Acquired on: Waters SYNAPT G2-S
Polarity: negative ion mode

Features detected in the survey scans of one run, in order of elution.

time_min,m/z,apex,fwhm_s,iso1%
5.89,333.152,8.5e2,6,-
5.89,381.154,6.9e2,6,-
5.89,287.184,6.7e2,4,-
5.89,498.072,3.5e2,11,-
5.89,325.090,2.8e2,19,-
5.91,211.042,4.4e3,9,14
5.91,445.238,3.2e3,5,24
5.91,353.099,3.0e3,3,-
5.91,284.147,2.9e3,5,-
5.91,449.102,2.0e3,6,-
5.91,407.168,1.5e3,4,-
5.91,287.105,1.2e3,8,24
5.91,268.154,1.2e3,6,-
5.91,318.136,7.8e2,7,-
5.91,185.117,7.7e2,4,-
5.91,273.074,6.9e2,7,-
5.91,363.197,6.5e2,7,-
5.91,295.152,6.0e2,11,-
5.91,511.047,5.9e2,14,-
5.91,397.181,5.6e2,13,-
5.91,227.127,5.5e2,7,-
5.91,471.084,3.8e2,5,-
5.91,184.060,2.8e2,5,-
5.91,479.104,2.4e2,15,-
5.92,439.182,4.7e3,3,18
5.92,320.147,3.6e3,3,-
5.92,387.161,2.7e3,4,-
5.92,445.201,2.3e3,6,-
5.92,427.156,1.5e3,4,-
5.92,242.138,1.2e3,6,-
5.92,547.009,8.8e2,11,-
5.92,281.100,6.6e2,14,-
5.92,397.055,4.8e2,13,-
5.92,270.047,4.3e2,10,-
5.92,357.150,4.2e2,7,-
5.92,181.122,4.0e2,9,-
5.92,262.010,3.5e2,11,-
5.92,163.039,3.4e2,14,-
5.92,363.172,3.0e2,11,-
5.92,297.169,2.9e2,29,-
